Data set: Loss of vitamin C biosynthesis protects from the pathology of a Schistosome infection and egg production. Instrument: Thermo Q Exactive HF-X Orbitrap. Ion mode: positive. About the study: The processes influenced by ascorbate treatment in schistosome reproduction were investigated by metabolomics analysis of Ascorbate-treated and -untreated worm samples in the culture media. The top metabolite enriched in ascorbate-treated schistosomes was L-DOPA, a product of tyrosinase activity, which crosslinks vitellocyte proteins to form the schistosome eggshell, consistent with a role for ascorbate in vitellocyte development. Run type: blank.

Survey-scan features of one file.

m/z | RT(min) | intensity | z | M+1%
471.208 | 4.61 | 1.4e5 | - | -
146.117 | 4.61 | 1.4e5 | - | -
182.031 | 4.61 | 1.1e5 | - | -
178.107 | 4.61 | 1.1e5 | - | -
77.848 | 4.61 | 5.3e4 | - | -
210.129 | 4.63 | 1.1e6 | - | -
210.191 | 4.63 | 8.8e5 | - | -
160.901 | 4.63 | 2.9e5 | - | -
215.102 | 4.63 | 1.4e5 | - | -
464.142 | 4.63 | 1.3e5 | - | -
385.152 | 4.63 | 1.1e5 | - | -
326.206 | 4.63 | 1.0e5 | - | -
448.230 | 4.63 | 9.6e4 | - | -
211.079 | 4.63 | 8.7e4 | - | -
391.283 | 4.63 | 7.5e4 | - | -
449.226 | 4.65 | 3.3e5 | - | -
148.961 | 4.65 | 3.0e5 | - | -
102.091 | 4.65 | 2.7e5 | - | -
126.055 | 4.65 | 2.0e5 | - | -
208.118 | 4.65 | 1.5e5 | - | -
158.117 | 4.65 | 1.4e5 | - | -
175.107 | 4.65 | 9.2e4 | - | -
231.084 | 4.65 | 8.3e4 | - | -
200.054 | 4.65 | 8.0e4 | - | -
239.148 | 4.65 | 7.0e4 | - | -
219.133 | 4.67 | 1.3e6 | 1 | 13
248.089 | 4.67 | 1.1e6 | 1 | 8
132.987 | 4.67 | 7.7e5 | - | -
247.166 | 4.67 | 7.3e5 | 1 | 17
74.060 | 4.67 | 4.5e5 | - | -
211.130 | 4.67 | 3.8e5 | - | -
100.112 | 4.67 | 1.9e5 | - | -
172.152 | 4.67 | 1.3e5 | - | -
223.107 | 4.67 | 1.3e5 | - | -
161.164 | 4.67 | 1.2e5 | - | -
101.071 | 4.67 | 1.1e5 | - | -
300.469 | 4.67 | 1.0e5 | - | -
372.100 | 4.67 | 9.9e4 | - | -
157.133 | 4.67 | 8.3e4 | - | -
383.217 | 4.67 | 8.0e4 | - | -
74.085 | 4.67 | 7.7e4 | - | -
336.088 | 4.67 | 7.0e4 | - | -
77.871 | 4.67 | 6.4e4 | - | -
192.123 | 4.69 | 5.4e5 | - | -
125.107 | 4.69 | 1.6e5 | - | -
162.076 | 4.69 | 1.5e5 | - | -
132.073 | 4.69 | 9.8e4 | - | -
195.122 | 4.69 | 9.0e4 | - | -
184.144 | 4.69 | 6.4e4 | - | -
102.034 | 4.69 | 6.4e4 | - | -
664.455 | 4.71 | 1.1e5 | - | -
138.066 | 4.71 | 1.1e5 | - | -
195.087 | 4.73 | 3.6e5 | - | -
210.159 | 4.73 | 2.0e5 | - | -
128.070 | 4.73 | 1.9e5 | - | -
102.055 | 4.73 | 1.6e5 | - | -
107.089 | 4.73 | 1.3e5 | - | -
369.122 | 4.73 | 1.2e5 | - | -
330.165 | 4.73 | 1.0e5 | - | -
132.130 | 4.73 | 9.8e4 | - | -
117.102 | 4.73 | 8.7e4 | - | -
263.097 | 4.73 | 8.0e4 | - | -
200.034 | 4.73 | 7.8e4 | - | -
81.070 | 4.73 | 7.6e4 | - | -
171.149 | 4.74 | 1.5e6 | - | -
159.027 | 4.74 | 1.1e6 | - | -
254.140 | 4.74 | 9.6e5 | 1 | 9
176.999 | 4.74 | 1.2e5 | - | -
139.987 | 4.74 | 8.9e4 | - | -
228.232 | 4.74 | 8.4e4 | - | -
104.992 | 4.76 | 1.2e6 | - | -
210.190 | 4.76 | 7.0e5 | - | -
210.116 | 4.76 | 2.3e5 | - | -
130.050 | 4.76 | 1.3e5 | - | -
72.044 | 4.76 | 1.0e5 | - | -
218.138 | 4.78 | 1.5e6 | - | -
81.045 | 4.78 | 2.0e5 | - | -
152.047 | 4.78 | 1.2e5 | - | -
262.200 | 4.78 | 1.2e5 | - | -
195.099 | 4.78 | 1.2e5 | - | -
213.141 | 4.78 | 1.2e5 | - | -
85.028 | 4.78 | 8.1e4 | - | -
134.081 | 4.78 | 7.5e4 | - | -
224.128 | 4.78 | 7.3e4 | - | -
213.098 | 4.80 | 3.1e5 | - | -
78.956 | 4.80 | 2.4e5 | - | -
286.175 | 4.80 | 1.9e5 | - | -
114.073 | 4.80 | 1.5e5 | - | -
241.154 | 4.80 | 1.5e5 | - | -
118.083 | 4.80 | 1.1e5 | - | -
111.091 | 4.82 | 5.7e5 | - | -
186.123 | 4.82 | 2.5e5 | - | -
141.065 | 4.82 | 1.3e5 | - | -
97.039 | 4.82 | 1.2e5 | - | -
153.064 | 4.82 | 7.3e4 | - | -
143.081 | 4.82 | 6.5e4 | - | -
260.160 | 4.84 | 9.6e5 | 1 | 15
287.120 | 4.84 | 4.0e5 | - | -
128.953 | 4.84 | 3.3e5 | - | -
282.141 | 4.84 | 2.0e5 | - | -
